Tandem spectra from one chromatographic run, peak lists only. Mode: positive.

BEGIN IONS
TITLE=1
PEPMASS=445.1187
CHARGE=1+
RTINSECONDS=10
143.148 145
168.151 76
191.920 146
193.053 91
193.072 131
193.110 101
193.146 115
193.176 75
193.191 110
193.235 111
239.734 134
262.736 123
319.265 76
341.017 112
341.326 401
343.164 136
359.030 108
429.088 999
END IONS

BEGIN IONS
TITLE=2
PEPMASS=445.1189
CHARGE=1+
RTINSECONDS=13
143.030 153
156.976 80
193.063 79
193.087 125
193.108 121
193.129 95
193.167 139
262.732 129
307.675 102
319.288 75
341.020 86
341.255 119
341.305 387
341.354 92
341.410 98
343.160 127
359.028 87
429.088 999
END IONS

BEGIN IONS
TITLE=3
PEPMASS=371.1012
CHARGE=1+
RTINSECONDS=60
143.023 91
156.969 54
193.051 59
193.067 71
193.127 47
193.144 62
193.185 42
193.209 98
193.233 69
262.746 61
319.258 50
341.305 279
343.180 91
348.929 49
355.069 999
END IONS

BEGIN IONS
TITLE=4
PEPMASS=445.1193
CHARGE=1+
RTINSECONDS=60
143.031 126
168.155 66
193.055 117
193.077 122
193.099 79
193.130 98
193.157 83
193.175 89
193.225 122
262.742 90
307.672 85
319.236 65
341.016 86
341.300 371
343.172 106
353.200 63
377.045 62
429.087 999
END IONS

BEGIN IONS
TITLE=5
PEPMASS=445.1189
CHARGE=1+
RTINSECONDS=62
143.141 101
191.909 76
193.044 89
193.064 89
193.084 70
193.106 157
193.134 106
193.164 102
193.183 91
193.222 147
239.728 71
262.743 118
307.906 69
341.013 105
341.329 466
343.176 138
359.025 94
429.088 999
END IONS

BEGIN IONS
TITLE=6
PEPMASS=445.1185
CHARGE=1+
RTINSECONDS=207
143.011 58
143.025 73
156.972 57
193.102 113
193.124 70
193.150 112
193.178 139
193.209 71
262.748 131
319.313 54
341.020 104
341.200 79
341.303 238
341.344 286
343.182 129
353.175 64
359.024 69
429.088 999
END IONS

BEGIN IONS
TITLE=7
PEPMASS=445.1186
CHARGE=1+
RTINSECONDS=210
143.036 106
191.771 69
193.078 77
193.105 87
193.125 87
193.148 73
193.177 99
193.206 93
262.749 93
294.168 45
307.684 57
319.201 49
319.374 45
341.298 292
343.178 71
348.937 64
353.210 83
429.087 999
END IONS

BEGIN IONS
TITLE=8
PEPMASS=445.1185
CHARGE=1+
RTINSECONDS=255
143.024 117
193.036 97
193.053 156
193.094 74
193.130 142
193.155 71
193.214 72
193.229 85
193.247 135
262.744 83
319.240 69
341.304 387
341.403 67
343.169 124
348.942 85
353.170 63
359.027 89
429.088 999
END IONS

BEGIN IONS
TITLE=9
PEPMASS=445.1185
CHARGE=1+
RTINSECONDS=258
143.017 150
156.963 70
168.155 68
193.047 92
193.084 100
193.121 78
193.165 142
193.213 111
193.242 78
262.743 118
341.021 90
341.156 75
341.301 328
341.343 109
343.175 112
348.931 86
353.162 74
429.088 999
END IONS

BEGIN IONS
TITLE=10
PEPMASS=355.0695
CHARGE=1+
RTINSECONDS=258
143.016 167
193.069 170
193.091 125
193.108 220
193.166 128
193.186 124
193.228 175
262.740 113
266.999 373
268.978 190
285.008 999
319.316 106
341.201 104
341.255 112
341.311 475
341.366 93
343.170 124
353.158 103
END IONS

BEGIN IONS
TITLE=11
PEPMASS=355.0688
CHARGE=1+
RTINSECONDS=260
143.027 160
193.065 84
193.083 151
193.122 184
193.150 81
193.174 132
193.202 104
193.219 146
193.238 125
262.744 129
266.998 408
268.976 110
285.008 999
341.241 85
341.308 516
343.173 107
348.931 90
353.186 88
END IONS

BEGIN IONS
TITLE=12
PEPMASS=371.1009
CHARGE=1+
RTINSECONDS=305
143.021 129
156.965 104
168.144 84
193.068 78
193.095 96
193.113 71
193.129 178
193.187 149
193.211 86
238.743 67
262.726 139
340.766 68
341.194 99
341.301 525
343.153 127
348.933 82
353.181 68
355.068 999
END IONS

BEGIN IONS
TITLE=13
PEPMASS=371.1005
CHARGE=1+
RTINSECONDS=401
143.008 138
168.159 114
192.947 123
192.968 134
192.996 147
193.023 177
193.082 154
193.113 109
193.179 115
262.750 180
319.061 95
319.254 108
341.178 92
341.286 221
341.326 501
343.184 188
348.937 116
355.068 999
END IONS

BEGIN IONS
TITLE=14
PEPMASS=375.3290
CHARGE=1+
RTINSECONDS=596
143.024 51
193.129 47
193.159 55
193.215 49
211.205 222
262.746 40
313.237 999
341.367 115
341.419 46
END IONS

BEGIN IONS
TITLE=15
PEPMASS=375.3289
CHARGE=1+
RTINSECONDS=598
143.025 68
193.113 45
193.132 49
193.169 51
193.215 58
193.242 47
211.205 269
262.741 61
313.237 999
341.384 181
343.172 61
END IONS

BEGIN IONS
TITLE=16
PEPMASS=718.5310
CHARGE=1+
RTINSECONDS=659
193.138 65
193.159 73
193.218 40
193.239 43
262.748 61
287.257 51
341.256 49
341.356 107
341.392 205
343.182 57
348.948 44
467.105 165
474.945 42
547.332 102
572.068 133
672.630 156
683.920 46
701.504 999
END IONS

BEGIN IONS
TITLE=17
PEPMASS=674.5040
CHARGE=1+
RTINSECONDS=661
193.158 58
193.238 49
262.748 49
287.258 66
341.376 163
343.181 45
467.108 108
503.304 76
572.063 109
613.445 41
657.478 999
672.634 111
END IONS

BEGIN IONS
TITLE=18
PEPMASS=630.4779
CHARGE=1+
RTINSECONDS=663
193.141 43
193.177 49
287.258 61
309.191 43
341.389 158
459.279 120
467.104 92
572.129 104
613.451 999
END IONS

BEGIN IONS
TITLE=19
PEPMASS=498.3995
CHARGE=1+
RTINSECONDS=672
143.027 118
168.161 60
193.055 75
193.082 79
193.099 105
193.130 82
193.157 72
193.177 129
193.196 71
193.221 114
262.748 111
319.296 80
341.323 336
343.177 107
348.925 58
467.106 238
474.923 81
481.372 999
END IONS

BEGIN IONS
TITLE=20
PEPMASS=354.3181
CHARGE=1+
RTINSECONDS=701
143.019 189
170.979 79
193.102 90
193.133 131
193.161 154
193.209 161
193.235 135
234.887 85
262.747 153
285.009 96
295.282 97
313.291 338
331.302 999
341.251 94
341.371 346
341.415 157
343.181 134
348.938 76
END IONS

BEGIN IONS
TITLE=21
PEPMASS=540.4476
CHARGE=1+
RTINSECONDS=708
143.022 162
156.967 70
170.975 79
193.111 122
193.133 121
193.171 92
193.218 165
193.242 119
206.032 67
262.752 149
283.783 72
319.396 67
343.184 133
348.925 106
353.176 107
467.111 361
474.927 115
523.419 999
END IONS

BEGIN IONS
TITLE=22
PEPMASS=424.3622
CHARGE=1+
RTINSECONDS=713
143.020 114
156.965 53
193.118 96
193.139 74
193.156 90
193.187 75
193.210 83
193.231 58
262.744 62
319.379 56
341.316 50
341.366 275
341.422 70
343.177 75
348.947 54
353.174 69
383.801 51
407.336 999
END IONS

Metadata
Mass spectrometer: LTQ Orbitrap
Run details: method: positive ionization, DDA, LTQ Orbitrap; run type: blank
Data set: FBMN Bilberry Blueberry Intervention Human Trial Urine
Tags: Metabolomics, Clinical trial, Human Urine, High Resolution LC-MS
